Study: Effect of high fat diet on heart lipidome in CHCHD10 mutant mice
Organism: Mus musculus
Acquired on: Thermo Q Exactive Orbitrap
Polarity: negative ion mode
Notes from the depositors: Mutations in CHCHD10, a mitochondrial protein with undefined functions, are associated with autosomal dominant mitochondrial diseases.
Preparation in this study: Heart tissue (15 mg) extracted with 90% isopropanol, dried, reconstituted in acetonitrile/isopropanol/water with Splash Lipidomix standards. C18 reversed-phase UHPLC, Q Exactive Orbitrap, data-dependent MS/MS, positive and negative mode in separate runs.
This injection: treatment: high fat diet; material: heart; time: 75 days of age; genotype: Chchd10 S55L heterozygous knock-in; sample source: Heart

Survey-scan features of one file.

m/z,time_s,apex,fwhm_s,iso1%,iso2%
1536.9231,1344,7.1e4,11,-,-
738.6628,1344,6.9e4,11,66,-
377.2733,1344,6.5e4,105,-,-
726.5615,1344,5.5e4,10,59,-
789.7710,1344,4.9e4,20,80,-
1580.9370,1345,1.4e5,9,93,52
793.6568,1345,8.7e4,8,47,-
696.6435,1345,5.8e4,8,-,-
1595.8854,1345,4.5e4,5,-,-
1533.9222,1346,1.3e5,11,99,-
985.7485,1346,1.3e5,9,64,29
1585.9352,1346,1.0e5,9,98,57
298.1567,1346,5.3e4,45,-,-
706.6358,1348,3.1e5,12,50,-
747.4798,1348,1.5e5,11,84,-
685.6114,1348,1.3e5,7,41,-
723.6263,1348,8.8e4,9,49,-
374.2453,1348,7.4e4,11,-,-
373.9948,1348,6.4e4,9,44,-
327.1803,1348,5.3e4,22,-,-
1028.7708,1348,4.9e4,9,76,-
639.5968,1348,4.1e4,6,-,-
669.6240,1349,2.6e5,8,27,-
729.6370,1349,1.7e5,9,51,-
313.1650,1349,4.1e4,50,-,-
702.6178,1349,3.9e4,8,-,-
1151.8116,1350,4.8e5,7,64,26
712.6475,1350,4.3e5,9,53,14
1011.7644,1350,3.0e5,12,-,-
1037.7802,1350,2.9e5,8,83,34
1433.9504,1350,1.8e5,12,75,43
340.2036,1350,1.2e5,84,-,-
763.6036,1350,8.8e4,7,50,-
988.7744,1350,8.3e4,6,-,-
748.6071,1350,7.9e4,7,-,-
946.7905,1350,7.3e4,5,-,-
961.8108,1350,5.6e4,5,-,-
1579.9153,1350,4.4e4,9,-,-
1594.8852,1350,4.1e4,8,-,-
670.5918,1351,3.9e5,6,55,37
634.6120,1351,1.7e5,7,33,-
1056.8012,1351,1.4e5,8,69,-
221.1545,1351,1.3e5,18,-,-
1369.9183,1351,1.0e5,7,77,36
380.2721,1351,8.6e4,32,-,-
294.1791,1351,8.4e4,16,-,-
1014.7854,1351,8.2e4,13,61,-
760.7638,1351,8.2e4,9,-,-
474.2862,1351,4.9e4,13,-,-
817.6507,1351,4.7e4,6,-,-
708.6426,1351,4.2e4,8,-,-
1443.9327,1352,2.3e5,5,81,-
1571.9909,1352,1.6e5,8,95,-
664.6248,1352,6.7e4,6,-,-
696.9915,1352,5.3e4,18,-,-
759.7596,1355,1.7e5,12,-,-
581.5269,1355,1.3e5,9,-,-
236.1056,1355,1.3e5,209,-,-
735.4790,1355,1.3e5,6,86,-
610.5609,1355,8.5e4,16,-,-
779.5988,1356,2.7e5,8,55,-
481.3320,1356,1.1e5,28,-,-
1531.9215,1356,8.1e4,7,116,-
875.8443,1356,7.4e4,7,-,-
707.0491,1356,3.9e4,29,-,-
690.0051,1357,2.2e5,113,-,-
1432.9386,1357,1.9e5,7,-,-
362.1198,1357,1.7e5,8,-,-
1350.8412,1357,8.9e4,5,-,-
361.7419,1357,4.8e4,6,-,-
460.3295,1357,4.6e4,8,-,-
1447.7208,1358,5.1e5,8,108,-
665.6206,1358,3.3e5,7,-,-
1450.2134,1358,2.7e5,8,-,-
1447.5056,1358,2.6e5,8,44,-
1449.3747,1358,2.4e5,8,77,41
1485.9109,1358,1.9e5,9,81,-
1404.9056,1358,1.4e5,9,64,-
1418.9266,1358,1.4e5,6,-,-
361.8724,1358,9.9e4,8,-,-
362.3703,1358,9.0e4,6,-,-
736.4871,1359,4.4e5,8,120,-
1475.4206,1359,1.3e5,8,-,-
1546.8789,1359,1.2e5,13,110,85
1032.8004,1359,1.1e5,6,-,-
459.3270,1359,8.2e4,80,-,-
748.4857,1360,1.5e5,10,120,-
1118.1959,1360,1.1e5,6,87,-
683.6388,1363,1.1e5,8,-,-
849.4692,1363,1.1e5,8,-,-
720.6516,1363,1.0e5,10,-,-
749.4915,1363,1.0e5,6,57,-
695.4657,1363,5.9e4,19,-,-
1429.9565,1363,5.5e4,6,-,-
216.0126,1363,5.0e4,10,-,-
831.8172,1364,9.5e4,12,80,-
1447.5572,1364,8.3e4,3,-,-
726.6616,1364,8.0e4,7,-,-
857.4738,1364,7.6e4,13,-,-
368.4979,1364,5.8e4,9,-,-
